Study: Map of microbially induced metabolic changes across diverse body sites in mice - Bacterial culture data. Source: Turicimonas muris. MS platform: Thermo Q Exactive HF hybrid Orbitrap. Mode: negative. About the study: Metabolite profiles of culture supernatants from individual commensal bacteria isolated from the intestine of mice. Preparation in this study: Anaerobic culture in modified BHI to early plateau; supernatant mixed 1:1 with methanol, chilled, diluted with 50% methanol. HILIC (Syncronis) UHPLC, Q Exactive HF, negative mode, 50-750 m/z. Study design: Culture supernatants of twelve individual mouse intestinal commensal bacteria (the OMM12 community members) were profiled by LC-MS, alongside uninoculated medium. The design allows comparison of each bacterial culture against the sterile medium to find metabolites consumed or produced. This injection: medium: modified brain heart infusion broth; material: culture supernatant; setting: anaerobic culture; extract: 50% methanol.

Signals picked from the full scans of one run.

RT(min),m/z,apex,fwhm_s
8.49,338.182,7.6e4,3
8.49,414.197,5.3e4,3
8.49,460.203,2.6e4,4
8.49,526.249,1.9e4,4
8.49,355.233,1.4e4,4
8.50,324.166,4.9e4,4
8.50,704.326,4.6e4,5
8.50,368.192,4.5e4,3
8.50,352.197,3.1e4,4
8.50,311.036,2.3e4,4
8.50,262.103,2.2e4,4
8.50,357.224,1.9e4,3
8.50,119.924,1.8e4,14
8.50,587.266,1.7e4,3
8.50,357.176,1.7e4,3
8.50,273.119,1.4e4,3
8.50,543.239,1.2e4,3
8.52,259.103,9.7e4,3
8.52,202.082,4.0e4,4
8.52,132.030,2.9e4,10
8.52,326.168,2.2e4,3
8.52,341.145,1.6e4,3
8.53,358.106,8.8e4,3
8.53,329.218,5.3e4,5
8.53,343.233,4.3e4,4
8.53,285.101,2.5e4,2
8.53,433.155,1.8e4,3
8.53,517.369,1.5e4,3
8.54,257.124,5.8e4,5
8.54,559.234,3.9e4,3
8.54,396.187,3.0e4,4
8.54,404.129,2.9e4,3
8.54,343.208,2.5e4,5
8.54,387.234,1.9e4,3
8.54,336.166,1.7e4,4
8.54,429.197,1.5e4,3
8.54,453.208,1.4e4,3
8.54,294.157,1.4e4,2
8.55,136.891,4.6e4,8
8.55,290.098,3.1e4,3
8.55,78.959,2.9e4,4
8.55,171.910,2.7e4,4
8.55,165.018,2.4e4,4
8.55,238.993,2.4e4,4
8.55,543.687,2.3e4,3
8.55,549.277,1.3e4,4
8.55,135.894,1.2e4,8
8.57,575.229,9.2e4,2
8.57,310.151,4.3e4,2
8.57,222.049,3.1e4,3
8.57,415.229,3.1e4,4
8.57,345.140,2.2e4,3
8.57,515.263,2.1e4,3
8.57,236.022,1.6e4,3
8.57,191.986,1.5e4,2
8.57,309.004,1.3e4,2
8.57,381.187,1.2e4,4
8.57,331.124,1.2e4,3
8.57,329.193,1.1e4,4
8.58,673.266,9.5e4,3
8.58,359.228,8.8e4,4
8.58,423.161,4.5e4,3
8.58,420.233,4.3e4,5
8.58,253.986,3.5e4,3
8.58,333.140,3.3e4,4
8.58,373.219,2.1e4,4
8.58,155.058,1.8e4,3
8.58,451.229,1.8e4,4
8.58,100.915,1.4e4,7
8.58,174.933,1.4e4,10
8.58,209.997,1.4e4,3
8.58,698.308,1.4e4,4
8.58,93.045,1.4e4,7
8.58,474.182,1.1e4,3
8.58,361.135,1.1e4,6
8.59,203.928,4.6e4,10
8.59,114.949,3.6e4,7
8.59,128.928,2.9e4,11
8.59,200.934,2.1e4,7
8.59,159.938,1.8e4,10
8.59,84.938,1.4e4,9
8.59,100.952,1.3e4,18
8.59,509.163,1.3e4,4
8.59,289.114,1.2e4,3
8.59,115.020,1.1e4,7
8.60,344.090,6.8e4,3
8.60,644.306,6.0e4,3
8.60,374.130,4.6e4,2
8.60,308.160,3.4e4,4
8.60,502.250,2.0e4,3
8.61,315.202,9.2e4,7
8.61,488.198,9.0e4,3
8.61,117.928,5.7e4,18
8.61,372.223,5.4e4,4
8.61,333.058,5.1e4,3
8.61,306.093,4.5e4,5
8.61,335.156,2.5e4,4
8.61,312.153,2.3e4,3
8.61,341.218,1.8e4,2
8.61,416.250,1.7e4,5
